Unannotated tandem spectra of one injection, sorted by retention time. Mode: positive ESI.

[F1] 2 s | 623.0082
(331.9511,129)
(393.9681,250)
(413.9761,164)
(415.9722,166)
(455.9862,193)
(475.9952,217)
(477.9886,394)
(540.0056,1000)
(541.0072,132)
(558.0162,327)

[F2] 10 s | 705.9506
(460.7478,83)
(479.5120,89)
(602.0330,242)
(604.0351,70)
(620.7092,76)
(622.0432,111)
(623.0208,70)
(629.3076,72)
(644.0071,1000)
(645.0222,147)

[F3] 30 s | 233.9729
(130.9240,545)
(132.9392,563)
(148.9318,237)
(158.9284,290)
(166.9445,1000)
(167.9119,147)
(176.9243,150)
(184.9551,521)
(194.9394,373)
(212.9450,273)

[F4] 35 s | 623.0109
(331.9506,106)
(393.9691,227)
(413.9747,146)
(415.9695,141)
(455.9850,195)
(475.9915,229)
(477.9868,399)
(540.0037,1000)
(541.0084,122)
(558.0139,345)

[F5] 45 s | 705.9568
(314.8185,59)
(353.8899,69)
(447.2898,68)
(456.7798,60)
(566.7697,75)
(602.0196,181)
(622.0315,298)
(644.0090,1000)
(645.0098,165)
(685.9639,101)

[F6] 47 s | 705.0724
(167.0686,79)
(248.8255,57)
(501.8749,57)
(562.8076,74)
(582.0070,60)
(602.0161,154)
(622.0236,103)
(644.0118,1000)
(645.0150,115)
(685.9930,75)

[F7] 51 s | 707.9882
(582.0119,300)
(602.0270,1000)
(622.0399,148)
(644.0037,178)
(670.9923,129)
(687.9923,123)
(689.9984,463)
(691.0079,159)
(692.0150,123)
(705.9802,738)

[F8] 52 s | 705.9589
(226.9466,272)
(414.8665,62)
(476.0130,65)
(510.7726,62)
(581.9999,110)
(602.0158,187)
(603.0377,72)
(622.0292,238)
(644.0113,1000)
(645.0092,205)

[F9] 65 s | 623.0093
(331.9531,130)
(351.9585,114)
(393.9692,211)
(413.9772,147)
(415.9735,152)
(455.9854,222)
(475.9951,237)
(477.9885,356)
(540.0058,1000)
(558.0168,340)

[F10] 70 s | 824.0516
(179.1045,61)
(202.9370,50)
(203.0493,357)
(205.0688,58)
(313.9039,42)
(396.9389,46)
(587.7566,50)
(644.0104,1000)
(645.0173,104)
(646.0016,44)

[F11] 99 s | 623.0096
(331.9541,159)
(393.9697,286)
(413.9745,157)
(415.9694,167)
(455.9872,189)
(475.9944,224)
(477.9890,382)
(540.0061,1000)
(541.0093,114)
(558.0159,305)

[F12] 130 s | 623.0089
(331.9551,108)
(393.9702,232)
(413.9771,142)
(415.9695,133)
(455.9847,203)
(475.9930,209)
(477.9872,362)
(540.0056,1000)
(541.0071,125)
(558.0139,311)

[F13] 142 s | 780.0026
(95.0102,177)
(159.0067,1000)
(160.0088,96)
(161.0057,104)
(370.8193,59)
(384.2352,54)
(483.2993,59)
(484.9466,59)
(622.0218,58)
(644.0046,281)

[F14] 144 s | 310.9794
(167.9402,93)
(174.9717,1000)
(175.9775,146)
(176.9693,70)
(178.9163,92)
(192.9820,400)
(193.9856,66)
(204.9614,61)
(210.9915,507)
(263.9692,91)

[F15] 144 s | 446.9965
(174.9717,1000)
(175.9720,41)
(192.9813,492)
(210.9928,282)
(246.9953,230)
(265.0049,223)
(310.9921,399)
(311.9846,41)

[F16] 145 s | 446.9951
(174.9713,1000)
(175.9745,61)
(176.9709,43)
(192.9812,718)
(210.9930,430)
(246.9917,230)
(265.0016,292)
(310.9922,600)
(311.9954,75)
(312.9897,87)

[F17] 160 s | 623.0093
(331.9544,108)
(393.9678,225)
(413.9732,184)
(415.9720,137)
(455.9862,209)
(475.9940,240)
(477.9886,324)
(540.0050,1000)
(541.0104,145)
(558.0187,339)

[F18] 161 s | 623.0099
(331.9506,134)
(393.9694,232)
(413.9769,156)
(415.9696,142)
(455.9886,197)
(475.9924,238)
(477.9884,429)
(540.0056,1000)
(541.0077,124)
(558.0156,312)

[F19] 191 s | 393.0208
(138.9657,108)
(156.9787,1000)
(157.9799,84)
(169.8960,61)
(174.9897,852)
(189.9514,66)
(192.9985,504)
(226.9833,168)
(256.9933,156)
(275.0055,482)

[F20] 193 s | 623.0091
(331.9516,104)
(393.9695,239)
(413.9766,131)
(415.9709,151)
(455.9882,213)
(475.9918,247)
(477.9883,459)
(540.0051,1000)
(541.0081,127)
(558.0156,330)

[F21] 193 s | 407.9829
(143.9470,200)
(144.9570,236)
(159.9436,227)
(161.9574,413)
(172.9515,547)
(189.9537,905)
(190.9597,664)
(205.9459,216)
(207.9645,1000)
(289.9693,187)

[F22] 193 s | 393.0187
(138.9695,91)
(156.9781,1000)
(157.9808,73)
(158.9741,54)
(174.9901,692)
(193.0020,553)
(256.9979,75)
(275.0058,363)
(276.0050,48)
(293.0181,74)

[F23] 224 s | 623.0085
(331.9536,131)
(393.9700,264)
(413.9747,182)
(415.9709,154)
(455.9859,194)
(475.9937,232)
(477.9880,426)
(540.0066,1000)
(541.0051,132)
(558.0179,384)

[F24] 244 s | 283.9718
(204.9383,330)
(224.9306,145)
(234.9131,337)
(236.9338,291)
(240.9621,283)
(242.9454,162)
(252.9275,1000)
(258.9683,162)
(266.9067,173)
(268.9544,187)

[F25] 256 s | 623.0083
(331.9522,130)
(393.9703,236)
(413.9768,147)
(415.9718,128)
(455.9848,202)
(475.9898,248)
(477.9879,445)
(540.0062,1000)
(541.0087,120)
(558.0170,302)

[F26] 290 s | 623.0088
(331.9513,114)
(393.9687,228)
(413.9770,124)
(415.9712,116)
(455.9869,178)
(475.9911,245)
(477.9890,390)
(540.0057,1000)
(541.0119,116)
(558.0135,361)

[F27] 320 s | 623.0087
(331.9512,123)
(393.9693,228)
(413.9769,134)
(415.9711,146)
(455.9843,209)
(475.9909,211)
(477.9897,363)
(540.0062,1000)
(541.0075,140)
(558.0161,311)

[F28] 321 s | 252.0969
(132.9362,205)
(136.0593,1000)
(166.9408,449)
(176.9283,373)
(184.9523,172)
(194.9410,104)
(195.9383,101)
(204.9385,143)
(208.9127,98)
(212.9524,168)

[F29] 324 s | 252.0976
(130.9230,191)
(132.9392,279)
(136.0591,1000)
(148.9329,161)
(166.9485,107)
(176.9281,172)
(194.9423,459)
(203.9352,99)
(204.9349,96)
(212.9453,144)

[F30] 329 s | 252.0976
(119.0306,82)
(136.0596,1000)
(137.0594,117)
(148.9312,81)
(166.9423,193)
(176.9292,120)
(184.9522,240)
(194.9381,138)
(204.9367,132)
(212.9520,203)

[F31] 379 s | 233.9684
(130.9213,266)
(132.9392,201)
(148.9374,289)
(158.9335,134)
(166.9427,1000)
(176.9355,159)
(184.9551,211)
(194.9377,371)
(204.9329,203)
(212.9494,237)

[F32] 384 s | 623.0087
(331.9506,124)
(393.9688,245)
(413.9786,136)
(415.9703,159)
(455.9868,208)
(475.9920,208)
(477.9893,392)
(540.0042,1000)
(541.0089,102)
(558.0150,347)

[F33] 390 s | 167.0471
(103.0535,149)
(108.9390,64)
(112.0581,74)
(116.0025,74)
(133.0102,573)
(133.0341,76)
(134.0134,62)
(149.0391,75)
(151.0208,1000)
(152.0184,66)

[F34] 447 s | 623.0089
(331.9534,123)
(351.9597,87)
(393.9684,231)
(413.9779,156)
(415.9690,130)
(455.9860,200)
(475.9930,211)
(477.9901,353)
(540.0058,1000)
(558.0167,298)

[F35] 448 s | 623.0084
(331.9518,125)
(393.9708,232)
(413.9766,165)
(415.9692,141)
(455.9857,186)
(475.9944,247)
(477.9883,381)
(540.0060,1000)
(541.0114,116)
(558.0175,317)

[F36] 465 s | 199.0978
(97.0735,85)
(125.0669,144)
(128.9456,170)
(139.0711,76)
(146.9641,77)
(152.1010,78)
(153.1016,1000)
(155.9706,73)
(168.9277,73)
(186.9236,78)

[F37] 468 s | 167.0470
(115.0013,128)
(133.0108,1000)
(134.0119,154)
(135.0091,54)
(149.0456,110)
(151.0222,795)
(152.0242,111)
(153.0216,47)

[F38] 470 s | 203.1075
(173.0678,293)
(174.0719,43)
(187.0849,54)
(188.0929,1000)
(189.0949,133)

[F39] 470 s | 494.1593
(136.0602,115)
(227.0788,405)
(229.0821,422)
(230.0863,172)
(231.0984,87)
(267.0708,46)
(362.1347,1000)
(363.1413,162)

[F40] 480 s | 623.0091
(331.9531,129)
(393.9681,225)
(413.9751,154)
(415.9732,145)
(455.9874,187)
(475.9947,220)
(477.9894,368)
(540.0056,1000)
(541.0065,128)
(558.0137,366)

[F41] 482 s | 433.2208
(162.0717,60)
(183.1256,55)
(222.1480,143)
(249.1567,172)
(250.1169,77)
(250.1536,99)
(260.0888,60)
(387.1961,1000)
(388.1852,454)
(389.1797,128)

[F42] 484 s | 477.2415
(191.1062,70)
(276.1543,89)
(294.1673,429)
(295.1700,220)
(312.1794,76)
(344.1505,82)
(386.1973,151)
(414.1912,99)
(432.2043,1000)
(433.2096,316)

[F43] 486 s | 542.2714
(155.1145,428)
(173.1275,343)
(183.1110,505)
(184.0711,293)
(201.0961,319)
(280.1263,350)
(297.1549,1000)
(412.1789,347)
(480.2437,249)
(525.2668,568)

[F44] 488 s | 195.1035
(98.0585,1000)
(98.0815,48)
(99.0163,54)
(99.0606,98)
(109.0789,42)
(133.0762,94)
(134.9876,50)
(193.0959,53)

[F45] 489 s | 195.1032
(98.0577,1000)
(99.0596,119)
(108.0427,119)
(122.0714,71)
(126.9689,66)
(135.0433,154)
(136.9963,74)
(150.9305,72)
(151.0476,81)
(164.1044,76)

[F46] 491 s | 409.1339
(171.1125,138)
(197.0677,57)
(225.0647,1000)
(226.0669,108)

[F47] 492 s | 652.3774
(147.0743,171)
(185.1630,120)
(213.1579,175)
(244.1276,1000)
(294.0838,90)
(310.2243,87)
(382.8438,78)
(409.2821,84)
(457.0960,81)
(622.0168,123)

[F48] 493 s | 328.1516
(98.0940,43)
(175.1207,221)
(192.1473,1000)
(193.1494,128)

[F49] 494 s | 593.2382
(137.0255,97)
(183.1500,60)
(207.1128,219)
(234.1090,157)
(251.1352,834)
(252.1324,150)
(317.0350,63)
(387.1545,1000)
(388.1568,279)
(390.1550,70)

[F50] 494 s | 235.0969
(114.0426,126)
(119.0689,83)
(120.0795,1000)
(121.0827,137)
(144.0799,130)
(158.9318,109)
(162.0863,118)
(176.9277,76)
(184.9531,178)
(207.1116,76)

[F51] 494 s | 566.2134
(234.1085,180)
(251.1378,564)
(252.1352,175)
(346.1728,207)
(376.1843,312)
(387.1550,1000)
(388.1536,281)
(482.1891,490)
(512.1979,348)
(513.1971,152)

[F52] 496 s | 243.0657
(154.0622,480)
(155.0673,145)
(170.0565,208)
(173.0718,172)
(181.0753,289)
(182.0578,1000)
(183.0630,169)
(198.0525,267)
(199.0850,187)
(226.0700,368)

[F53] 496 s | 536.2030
(137.0213,204)
(234.1106,166)
(251.1371,697)
(252.1402,140)
(346.1765,383)
(347.1777,115)
(387.1541,1000)
(388.1562,200)
(482.1897,359)
(483.1957,148)

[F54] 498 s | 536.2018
(98.0948,510)
(137.0211,221)
(234.1126,291)
(251.1369,952)
(252.1457,178)
(346.1774,586)
(387.1501,1000)
(388.1603,157)
(482.1910,820)
(483.1955,153)

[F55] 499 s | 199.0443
(97.0739,63)
(100.0759,48)
(101.0779,71)
(125.0702,237)
(128.9464,159)
(142.9695,46)
(153.0632,1000)
(154.0701,118)
(174.9722,60)
(197.1232,112)

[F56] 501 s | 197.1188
(100.0735,122)
(108.9949,99)
(124.1074,320)
(125.0712,100)
(125.1161,125)
(153.0660,109)
(154.0714,1000)
(155.0738,139)
(169.1291,546)
(180.1012,99)

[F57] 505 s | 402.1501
(98.0973,147)
(136.0604,105)
(137.0189,118)
(201.1246,120)
(233.1268,107)
(250.1531,1000)
(251.1380,329)
(264.1304,139)
(266.1474,966)
(387.1572,174)

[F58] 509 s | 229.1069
(113.1067,829)
(118.9602,130)
(141.0990,1000)
(142.1045,117)
(155.0650,135)
(156.0947,116)
(164.9497,118)
(181.0724,253)
(199.0811,123)
(211.1078,165)

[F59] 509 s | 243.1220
(98.0529,53)
(129.0764,55)
(130.0630,1000)
(131.0657,141)
(136.0585,72)
(186.0524,59)
(187.0870,54)
(210.0764,117)
(225.1340,58)
(226.0708,75)

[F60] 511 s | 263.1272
(107.0490,657)
(136.0730,992)
(157.0939,400)
(190.1208,616)
(191.1235,388)
(206.0806,1000)
(207.0938,315)
(219.0913,264)
(235.1449,250)
(247.0943,203)

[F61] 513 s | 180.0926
(108.0663,115)
(108.0827,92)
(121.0647,556)
(122.0797,373)
(135.0886,1000)
(136.0413,91)
(136.0957,299)
(137.0975,101)
(153.1663,99)
(163.0880,283)

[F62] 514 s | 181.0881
(97.9676,94)
(108.0650,73)
(121.0374,67)
(121.0737,198)
(122.0810,90)
(133.0405,63)
(134.9620,60)
(135.0883,1000)
(136.0889,124)
(162.9715,63)

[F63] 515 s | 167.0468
(107.0497,93)
(115.0044,131)
(133.0117,766)
(134.0127,134)
(139.1196,130)
(149.0405,346)
(151.0216,1000)
(152.0202,206)
(156.9975,84)
(167.0506,245)

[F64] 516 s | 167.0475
(107.0466,150)
(115.0031,116)
(132.9633,82)
(133.0113,1000)
(134.0113,209)
(135.0070,96)
(149.0417,160)
(151.0221,955)
(152.0269,78)
(153.0207,208)

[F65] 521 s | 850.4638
(144.0343,388)
(227.1307,381)
(422.2163,319)
(423.4698,306)
(458.8927,332)
(536.2443,372)
(593.5985,329)
(598.7067,349)
(644.0119,1000)
(685.2327,352)

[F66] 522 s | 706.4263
(704.4376,1000)

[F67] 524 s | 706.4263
(704.4359,1000)

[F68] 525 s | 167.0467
(108.0681,67)
(119.0041,74)
(133.0108,736)
(134.0128,163)
(135.0120,98)
(149.0421,152)
(150.0420,88)
(151.0228,1000)
(152.0226,237)
(153.0187,126)

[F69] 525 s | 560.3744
(98.0980,104)
(125.0599,72)
(136.0606,163)
(225.0629,73)
(234.1005,74)
(251.1384,356)
(387.1491,264)
(407.2140,129)
(408.2083,91)
(558.3805,1000)

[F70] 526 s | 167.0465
(115.0023,248)
(120.0822,65)
(122.0877,78)
(133.0128,736)
(134.0117,205)
(135.0139,64)
(149.0416,219)
(151.0223,1000)
(152.0206,59)
(153.0006,69)

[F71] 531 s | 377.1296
(186.1006,205)
(229.0951,481)
(239.0798,275)
(241.1482,227)
(244.0934,248)
(256.0930,155)
(257.0993,1000)
(258.0972,162)
(282.0822,191)
(360.1191,224)

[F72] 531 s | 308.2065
(136.0719,74)
(179.1273,125)
(192.1370,81)
(220.0958,104)
(251.0776,91)
(252.9286,195)
(262.1412,80)
(262.2174,165)
(290.2085,1000)
(291.2141,171)

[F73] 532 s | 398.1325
(182.0471,1000)
(183.0502,106)
(194.0492,41)
(211.1410,48)
(231.0663,42)
(248.0939,228)
(266.1043,826)
(267.1086,83)

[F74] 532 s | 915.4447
(285.0654,106)
(303.0756,98)
(321.0871,177)
(477.2376,159)
(491.2159,104)
(495.2035,391)
(497.2010,137)
(513.2140,1000)
(514.2171,244)
(515.2114,312)

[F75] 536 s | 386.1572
(98.0946,73)
(233.1293,149)
(250.1533,1000)
(251.1513,93)
(368.2052,126)

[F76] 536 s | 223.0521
(112.0658,157)
(150.9616,150)
(151.0961,193)
(190.9664,315)
(190.9962,920)
(191.9962,156)
(207.0307,1000)
(208.0241,161)
(209.0074,844)
(211.0089,161)

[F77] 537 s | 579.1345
(239.0262,51)
(245.1233,123)
(301.0726,1000)
(302.0710,257)
(303.0641,134)
(319.0989,59)
(333.1729,57)
(335.0241,163)
(336.0280,46)
(337.0275,118)

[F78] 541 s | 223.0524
(109.0843,87)
(162.0497,74)
(190.9993,588)
(191.9996,262)
(194.0459,66)
(207.0302,1000)
(208.0325,150)
(209.0087,359)
(210.0080,180)
(211.0045,79)

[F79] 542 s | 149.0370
(102.9619,128)
(104.9837,57)
(107.9943,57)
(115.0016,639)
(116.0000,124)
(118.9966,65)
(132.9841,57)
(133.0106,1000)
(134.0091,138)
(142.9997,55)

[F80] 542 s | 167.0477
(115.0006,66)
(119.0496,61)
(132.9637,41)
(133.0124,841)
(134.0113,180)
(135.0160,46)
(149.0387,123)
(151.0228,1000)
(152.0217,86)
(153.0203,89)

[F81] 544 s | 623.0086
(351.9582,90)
(393.9703,234)
(413.9765,148)
(415.9724,160)
(455.9862,212)
(475.9930,218)
(477.9887,387)
(540.0060,1000)
(541.0074,117)
(558.0169,332)

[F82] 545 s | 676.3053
(190.0858,372)
(214.1172,358)
(218.0778,291)
(289.1538,1000)
(317.1466,360)
(328.1599,247)
(431.1931,245)
(459.2571,226)
(546.2156,263)
(659.2950,265)

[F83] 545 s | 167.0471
(103.0518,70)
(115.0009,158)
(119.0493,64)
(120.0790,156)
(133.0119,1000)
(134.0136,93)
(147.0438,76)
(149.0402,134)
(151.0233,890)
(152.0177,110)

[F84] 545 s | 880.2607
(214.1168,519)
(220.0970,333)
(229.0946,322)
(246.1433,547)
(328.1556,513)
(329.1505,366)
(360.1878,338)
(425.2040,385)
(442.2303,403)
(459.2539,1000)

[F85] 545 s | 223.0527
(105.0299,175)
(165.1351,184)
(169.0324,184)
(177.1316,162)
(189.0186,150)
(190.9980,1000)
(197.0106,197)
(207.0310,975)
(208.0339,787)
(209.0093,695)

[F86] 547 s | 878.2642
(214.1152,321)
(229.0900,352)
(246.1437,628)
(291.1718,312)
(328.1579,383)
(343.1602,401)
(360.1855,292)
(442.2297,716)
(459.2536,1000)
(845.2498,333)

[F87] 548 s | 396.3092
(98.0944,667)
(166.1578,801)
(211.0927,1000)
(394.2960,497)

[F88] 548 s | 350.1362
(120.0776,546)
(130.0623,591)
(146.0602,666)
(157.0736,1000)
(158.0580,695)
(175.0842,577)
(189.1003,613)
(241.0826,533)
(304.1433,386)
(332.1389,854)

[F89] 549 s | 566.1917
(98.0949,791)
(137.0205,383)
(234.1069,342)
(254.0781,339)
(351.1682,480)
(394.1757,252)
(487.1834,794)
(488.1812,248)
(531.1743,1000)
(532.1819,456)

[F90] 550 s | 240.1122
(106.0620,315)
(120.0470,147)
(134.0569,158)
(138.0525,364)
(152.0686,1000)
(166.1191,179)
(176.1021,154)
(184.0549,191)
(194.1159,616)
(198.0729,186)

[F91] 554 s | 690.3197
(200.1369,176)
(218.0796,378)
(303.1691,1000)
(331.1638,467)
(342.1736,323)
(343.1605,338)
(445.2060,293)
(560.2410,401)
(577.2632,283)
(673.3209,167)

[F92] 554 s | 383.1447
(145.0684,105)
(233.1278,196)
(250.1511,1000)
(253.0998,305)
(301.1216,206)
(302.1152,138)
(331.2074,102)
(347.1849,105)
(365.1520,134)
(381.2275,138)

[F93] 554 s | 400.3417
(113.1022,64)
(115.9586,111)
(133.9711,65)
(137.0189,73)
(227.0779,129)
(248.1066,94)
(249.1242,125)
(308.3236,74)
(357.7567,71)
(398.3399,1000)

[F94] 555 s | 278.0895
(132.0412,55)
(144.0802,130)
(154.0587,112)
(156.0077,54)
(158.0578,380)
(172.0731,1000)
(173.0813,52)
(200.0685,401)
(223.2275,47)
(240.9621,43)

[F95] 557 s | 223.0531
(137.0593,87)
(162.9602,125)
(190.9983,1000)
(192.0057,281)
(207.0305,957)
(208.0306,303)
(209.0091,366)
(210.0083,133)
(211.0018,90)
(220.0231,97)

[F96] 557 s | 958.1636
(214.1183,339)
(246.1440,423)
(280.8616,213)
(291.1674,191)
(328.1582,282)
(329.1496,213)
(360.1881,234)
(442.2307,349)
(459.2545,1000)
(460.2640,218)

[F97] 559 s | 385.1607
(98.0955,119)
(233.1266,160)
(250.1527,1000)
(251.1540,156)
(255.1115,433)
(256.1170,64)
(283.1030,83)
(301.1163,81)
(311.1059,73)
(367.1647,193)

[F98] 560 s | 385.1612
(233.1257,225)
(250.1535,1000)
(251.1562,185)
(255.1114,800)
(256.1127,105)
(283.1094,143)
(301.1169,162)
(311.1021,251)
(367.1669,519)
(368.1623,103)

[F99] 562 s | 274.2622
(102.0899,126)
(103.0904,64)
(106.0837,323)
(149.0623,47)
(152.9528,49)
(212.2312,61)
(230.2455,95)
(256.2603,1000)
(257.2635,153)
(272.2359,48)

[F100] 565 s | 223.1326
(108.0657,387)
(109.0752,317)
(121.0727,272)
(177.1355,427)
(190.9994,903)
(191.9986,333)
(205.1297,437)
(207.0297,970)
(208.0317,307)
(209.0103,1000)

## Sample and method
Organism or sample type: Pseudoalteromonas sp. with Staphylococcus aureus
Mass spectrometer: maXis
This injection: extract: ethyl acetate; medium: M1 agar; treatment: co-culture with Staphylococcus aureus; strain: CO342X
Project: Pseudoalteromonas sp. genome mining.
